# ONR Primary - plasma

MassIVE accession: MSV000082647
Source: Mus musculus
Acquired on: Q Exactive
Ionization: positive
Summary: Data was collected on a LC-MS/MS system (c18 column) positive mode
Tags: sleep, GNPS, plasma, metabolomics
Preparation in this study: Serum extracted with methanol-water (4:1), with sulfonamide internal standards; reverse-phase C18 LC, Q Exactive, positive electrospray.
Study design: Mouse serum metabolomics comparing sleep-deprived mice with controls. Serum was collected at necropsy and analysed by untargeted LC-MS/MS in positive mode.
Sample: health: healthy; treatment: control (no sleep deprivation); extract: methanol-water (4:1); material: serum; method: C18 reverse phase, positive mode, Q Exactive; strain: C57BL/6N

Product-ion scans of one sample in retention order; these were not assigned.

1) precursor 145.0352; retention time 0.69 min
56.9653 : 2%
60.9869 : 1%
62.9295 : 12%
71.9522 : 2%
78.9971 : 2%
84.9598 : 73%
85.0285 : 4%
85.9631 : 2%
97.0076 : 6%
99.0440 : 1%
100.1120 : 20%
102.9702 : 9%
103.9555 : 6%
104.0085 : 4%
120.0236 : 3%
120.9807 : 3%
121.9661 : 57%
122.0192 : 100%
123.0228 : 2%
125.9861 : 5%
126.9553 : 1%
135.9817 : 2%
136.0348 : 4%
145.0351 : 17%

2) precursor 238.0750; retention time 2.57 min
56.9653 : 3%
59.0497 : 22%
63.0353 : 1%
84.9601 : 2%
98.0965 : 2%
103.0752 : 4%
134.9039 : 2%
155.0380 : 2%
155.9742 : 2%
172.9536 : 2%
173.0489 : 3%
174.0438 : 2%
178.1220 : 3%
195.9580 : 2%
197.0483 : 18%
206.1181 : 13%
215.0107 : 3%
215.0385 : 3%
215.0592 : 100%
216.0612 : 2%
229.0742 : 2%
233.0691 : 26%
238.0758 : 22%

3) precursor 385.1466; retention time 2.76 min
102.0912 : 28%
112.1030 : 4%
117.0544 : 7%
220.1322 : 6%
385.1460 : 100%

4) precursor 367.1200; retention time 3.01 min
124.9654 : 3%
138.9845 : 3%
155.1158 : 3%
220.1329 : 6%
367.1217 : 100%

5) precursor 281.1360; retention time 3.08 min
50.0131 : 5%
56.9655 : 5%
133.0653 : 7%
152.8944 : 7%
165.9943 : 11%
184.0045 : 7%
193.0839 : 22%
195.0327 : 31%
213.0437 : 70%
218.0504 : 8%
236.0601 : 9%
262.1796 : 12%
263.1264 : 7%
277.0051 : 30%
281.1360 : 100%

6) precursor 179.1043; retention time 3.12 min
56.9653 : 100%
70.9808 : 2%
72.9374 : 1%
74.9756 : 1%
84.9377 : 1%
91.0541 : 1%
96.9375 : 1%
97.9914 : 58%
102.9482 : 1%
113.9637 : 2%
116.0019 : 19%
119.0491 : 2%
134.0124 : 2%
137.9641 : 1%
139.0179 : 8%
140.9516 : 2%
142.9673 : 2%
155.9747 : 5%
179.1056 : 1%

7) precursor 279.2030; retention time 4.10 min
59.0495 : 2%
67.0546 : 3%
81.0700 : 2%
84.9597 : 4%
95.0489 : 3%
95.0854 : 3%
106.0649 : 4%
121.1016 : 2%
124.0865 : 3%
146.0588 : 2%
149.0231 : 3%
156.0112 : 4%
204.0439 : 11%
218.1910 : 4%
219.1939 : 3%
246.1854 : 100%
247.1886 : 34%
260.2005 : 3%
261.1490 : 5%

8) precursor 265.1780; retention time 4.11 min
79.0544 : 3%
81.0700 : 4%
93.0701 : 3%
95.0859 : 3%
109.1016 : 3%
133.1016 : 3%
135.1163 : 4%
145.1011 : 3%
233.0757 : 3%
243.0899 : 4%
247.1698 : 4%
265.1772 : 100%

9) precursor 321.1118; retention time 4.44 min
56.9652 : 5%
139.0065 : 1%
147.0330 : 1%
149.0487 : 1%
164.9859 : 2%
182.9965 : 20%
201.0068 : 45%
206.0124 : 1%
213.0804 : 2%
219.0179 : 13%
224.0233 : 7%
239.0580 : 9%
242.0338 : 2%
257.0694 : 100%
257.1039 : 3%
258.0737 : 5%
271.0853 : 4%
275.0800 : 55%
276.0828 : 3%
280.0854 : 29%
280.1173 : 1%
281.0883 : 1%
289.0953 : 2%
298.0959 : 9%
304.2263 : 4%
321.1108 : 1%

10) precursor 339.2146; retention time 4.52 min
67.9602 : 2%
102.8523 : 2%
161.1332 : 2%
262.2545 : 2%
339.2140 : 100%

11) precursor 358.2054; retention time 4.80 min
54.9789 : 1%
56.9653 : 3%
57.0705 : 1%
78.8990 : 1%
240.2313 : 2%
243.8972 : 1%
278.3078 : 2%
317.1785 : 70%
318.1826 : 4%
335.1894 : 100%
336.1918 : 9%
349.2049 : 4%
353.1998 : 8%
358.2049 : 37%

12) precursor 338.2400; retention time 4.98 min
57.0704 : 6%
58.0314 : 6%
66.0332 : 6%
79.9612 : 6%
84.9597 : 18%
93.9043 : 8%
109.1005 : 7%
114.1088 : 7%
230.8176 : 7%
232.9283 : 14%
247.1030 : 10%
332.1094 : 9%
338.2354 : 100%

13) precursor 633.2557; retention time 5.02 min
59.0497 : 4%
70.0653 : 3%
89.0596 : 10%
133.0864 : 4%
136.0752 : 3%
168.8427 : 2%
177.1115 : 2%
187.0862 : 4%
190.0847 : 3%
205.0977 : 5%
213.8882 : 2%
219.8667 : 2%
255.1132 : 12%
271.1072 : 3%
271.1433 : 2%
273.1229 : 3%
283.1085 : 3%
286.1297 : 4%
299.1385 : 100%
300.1422 : 9%
327.1316 : 4%
427.1491 : 4%
429.1649 : 5%
633.2562 : 11%

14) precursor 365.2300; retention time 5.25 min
60.9219 : 2%
91.9153 : 4%
221.1132 : 4%
286.7181 : 4%
296.0360 : 3%
301.1101 : 5%
319.1704 : 7%
325.1104 : 4%
365.2307 : 100%

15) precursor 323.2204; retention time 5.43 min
56.9651 : 6%
69.0702 : 6%
74.9312 : 13%
81.0703 : 9%
83.0856 : 9%
84.9601 : 6%
95.0855 : 7%
231.1777 : 6%
259.8695 : 6%
277.8521 : 6%
283.1226 : 20%
301.1340 : 11%
305.2111 : 7%
323.2191 : 100%

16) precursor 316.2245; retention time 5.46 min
67.0547 : 4%
69.0705 : 3%
81.0700 : 4%
95.0856 : 6%
209.9691 : 5%
275.1597 : 4%
316.2251 : 100%

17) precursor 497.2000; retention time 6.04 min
56.9653 : 3%
86.0963 : 2%
136.9313 : 14%
154.9418 : 28%
172.9524 : 24%
177.9583 : 2%
184.0730 : 12%
190.9630 : 3%
192.9571 : 6%
195.9677 : 6%
210.9678 : 25%
212.9832 : 2%
228.9784 : 21%
233.9846 : 5%
251.9941 : 2%
319.1938 : 3%
343.1948 : 64%
344.1977 : 2%
361.2049 : 6%
384.2208 : 5%
423.1621 : 8%
455.1853 : 10%
456.1913 : 5%
473.1982 : 20%
474.2017 : 8%
479.1872 : 100%
480.1909 : 11%
497.1998 : 21%

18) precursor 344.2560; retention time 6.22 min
51.9581 : 4%
57.0704 : 9%
69.0700 : 7%
81.0701 : 7%
83.0854 : 7%
93.0700 : 6%
95.0857 : 5%
97.1009 : 6%
107.0857 : 5%
109.1012 : 7%
111.1168 : 5%
121.1009 : 7%
130.1538 : 5%
149.1326 : 7%
159.0655 : 6%
186.2213 : 5%
187.2251 : 6%
219.1345 : 6%
344.2574 : 100%

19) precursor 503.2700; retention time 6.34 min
459.2478 : 3%
467.2977 : 100%
468.2999 : 10%
503.2730 : 16%

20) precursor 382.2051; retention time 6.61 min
56.9653 : 9%
71.9523 : 5%
72.9601 : 1%
81.0701 : 1%
84.9598 : 1%
98.9752 : 1%
110.9755 : 1%
128.9861 : 1%
183.0335 : 3%
185.0486 : 2%
203.0586 : 1%
225.0790 : 1%
247.0642 : 3%
336.8950 : 2%
339.1632 : 1%
341.1787 : 100%
342.1822 : 9%
359.1896 : 28%
360.1901 : 1%
373.2067 : 1%
377.2006 : 1%
382.2046 : 24%

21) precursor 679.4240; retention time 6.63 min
56.9651 : 2%
59.0495 : 2%
87.0440 : 1%
89.0597 : 4%
133.0856 : 2%
247.0632 : 2%
341.1786 : 100%
342.1819 : 8%
359.1892 : 71%
360.1925 : 6%
373.2065 : 2%
377.1997 : 5%
382.2051 : 26%
383.2068 : 2%
400.2162 : 7%

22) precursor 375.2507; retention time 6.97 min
293.1777 : 2%
375.2508 : 100%

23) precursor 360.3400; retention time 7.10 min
55.0547 : 2%
57.0704 : 1%
67.0544 : 1%
69.0701 : 1%
71.0855 : 1%
81.0701 : 2%
83.0857 : 2%
99.9896 : 1%
173.8184 : 1%
184.2059 : 2%
186.2220 : 2%
319.2245 : 17%
320.2268 : 2%
324.3620 : 100%
325.3646 : 13%
355.2116 : 1%
360.3390 : 94%

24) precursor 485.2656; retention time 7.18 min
67.0542 : 1%
71.0452 : 1%
89.0596 : 1%
133.0847 : 2%
191.8497 : 2%
229.0137 : 2%
272.3159 : 2%
449.2870 : 100%
450.2923 : 11%
456.7246 : 2%
485.2649 : 11%

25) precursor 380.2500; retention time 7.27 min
57.0702 : 2%
67.0546 : 4%
72.9374 : 20%
81.0701 : 9%
89.9638 : 12%
89.9687 : 2%
90.9478 : 4%
95.0855 : 3%
97.1010 : 2%
105.0700 : 2%
109.1009 : 3%
113.9638 : 10%
121.1012 : 3%
123.1170 : 3%
128.9634 : 13%
133.1017 : 2%
135.1160 : 2%
146.9740 : 2%
150.9677 : 2%
159.9692 : 4%
173.9852 : 2%
264.2689 : 3%
321.2106 : 29%
334.1844 : 8%
338.2082 : 4%
339.2205 : 39%
340.2220 : 3%
350.1785 : 8%
352.1933 : 100%
353.1975 : 11%
353.7975 : 2%
356.2197 : 2%
357.2299 : 3%
360.7603 : 3%
362.2375 : 7%
380.2505 : 8%

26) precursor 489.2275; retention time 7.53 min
57.9869 : 4%
89.0596 : 4%
105.0699 : 100%
119.0486 : 5%
159.8221 : 4%
211.0943 : 34%
275.0008 : 4%
317.1799 : 17%
318.1832 : 6%
333.1494 : 6%
343.2227 : 20%
405.8697 : 4%
447.1367 : 8%
448.1391 : 6%
451.3025 : 35%
452.3075 : 17%
471.3460 : 10%

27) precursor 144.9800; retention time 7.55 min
62.9295 : 22%
103.9556 : 18%
121.9662 : 100%
122.9699 : 1%
131.9617 : 2%
135.9818 : 2%
144.9822 : 15%

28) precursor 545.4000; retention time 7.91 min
57.0705 : 2%
104.1071 : 5%
139.9235 : 2%
184.0735 : 3%
291.2220 : 2%
499.5957 : 2%
545.4033 : 100%

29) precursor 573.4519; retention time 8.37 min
55.0547 : 26%
57.0703 : 14%
67.0546 : 68%
69.0702 : 84%
71.0857 : 31%
79.0543 : 30%
81.0700 : 100%
83.0856 : 33%
93.0696 : 39%
95.0856 : 77%
97.0649 : 12%
97.1013 : 53%
99.0803 : 14%
105.0699 : 36%
107.0856 : 54%
109.1010 : 34%
111.1168 : 11%
119.0855 : 35%
121.1012 : 54%
123.1167 : 12%
125.0961 : 26%
131.0855 : 12%
133.1010 : 30%
135.1166 : 16%
139.1118 : 14%
145.1016 : 15%
147.1169 : 60%
149.1324 : 13%
161.1322 : 27%
173.1325 : 27%
175.1486 : 28%
277.2160 : 29%
387.3256 : 46%
417.3347 : 12%
555.4452 : 13%
573.4572 : 66%

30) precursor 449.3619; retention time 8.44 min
57.0704 : 26%
67.0545 : 33%
69.0702 : 27%
71.0857 : 21%
79.0547 : 7%
81.0700 : 39%
83.0856 : 9%
93.0699 : 30%
95.0854 : 46%
97.1011 : 12%
105.0696 : 24%
107.0856 : 29%
109.1012 : 12%
119.0854 : 11%
121.1012 : 25%
123.1166 : 9%
131.0858 : 9%
135.1170 : 12%
145.1015 : 9%
147.1170 : 11%
159.1163 : 9%
161.1317 : 11%
163.1482 : 12%
167.1062 : 8%
171.1167 : 6%
177.1624 : 6%
187.1478 : 10%
205.1582 : 6%
217.1578 : 7%
223.1688 : 9%
389.3427 : 25%
395.3319 : 22%
403.3577 : 9%
413.3404 : 100%
431.3512 : 51%
449.3684 : 66%

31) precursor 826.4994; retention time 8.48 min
59.0496 : 5%
62.9821 : 6%
88.9974 : 34%
90.9766 : 1%
93.9574 : 1%
116.9922 : 2%
119.0797 : 1%
162.9064 : 11%
249.9510 : 2%
327.2277 : 1%
329.2424 : 100%
330.2473 : 7%
341.3050 : 1%
429.1649 : 2%
430.1784 : 1%
432.1912 : 17%
433.1971 : 2%
445.1627 : 1%
446.1681 : 7%
450.2009 : 6%
461.1959 : 2%
473.2173 : 4%
476.2161 : 5%
753.4860 : 1%
826.4996 : 17%

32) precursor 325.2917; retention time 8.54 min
57.0704 : 3%
69.0702 : 3%
71.0859 : 1%
75.0263 : 60%
83.0858 : 2%
93.0367 : 100%
97.1012 : 2%
107.0524 : 7%
116.0526 : 39%
186.2217 : 2%
233.9003 : 5%
243.8842 : 2%
261.8943 : 6%
284.2946 : 12%
284.9110 : 4%
325.2917 : 35%

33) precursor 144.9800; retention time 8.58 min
62.9294 : 23%
103.9556 : 24%
121.9661 : 100%
131.9617 : 3%
135.9818 : 1%
144.9821 : 14%

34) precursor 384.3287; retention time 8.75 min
80.9481 : 3%
92.0526 : 14%
337.8945 : 7%
384.3295 : 100%

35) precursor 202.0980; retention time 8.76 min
72.9373 : 6%
90.9477 : 2%
111.9683 : 2%
112.9667 : 5%
113.9637 : 100%
115.9430 : 1%
122.0714 : 1%
127.9793 : 3%
130.9775 : 1%
131.9742 : 29%
145.9896 : 2%
154.9902 : 31%
162.1024 : 1%
163.0980 : 2%
187.0982 : 1%

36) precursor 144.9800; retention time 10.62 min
62.9295 : 21%
103.9555 : 16%
121.9661 : 100%
131.9617 : 2%
135.9819 : 2%
144.9821 : 20%

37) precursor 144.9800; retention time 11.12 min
62.9295 : 21%
103.9555 : 16%
121.9661 : 100%
122.9699 : 1%
131.9617 : 2%
135.9818 : 2%
144.9821 : 19%

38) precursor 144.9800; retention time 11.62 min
62.9295 : 21%
103.9556 : 16%
121.9662 : 100%
131.9619 : 2%
135.9819 : 2%
144.9823 : 18%

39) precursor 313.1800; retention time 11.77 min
90.9769 : 60%
121.9662 : 16%
123.9646 : 15%
138.9932 : 11%
144.9824 : 15%
146.9802 : 11%
151.1228 : 33%
161.9203 : 10%
162.9930 : 15%
164.9910 : 19%
177.0090 : 14%
179.0061 : 21%
184.8886 : 19%
191.0232 : 16%
193.0033 : 9%
193.0228 : 11%
212.0252 : 9%
214.0208 : 17%
214.0396 : 11%
219.0190 : 50%
219.0384 : 13%
230.0355 : 19%
231.0169 : 19%
231.0373 : 34%
231.0565 : 38%
231.8916 : 13%
232.0322 : 16%
232.0530 : 20%
233.0719 : 16%
235.0324 : 12%
235.0694 : 100%
253.0516 : 14%
254.0341 : 17%
254.0714 : 40%
255.0479 : 15%
290.1169 : 12%
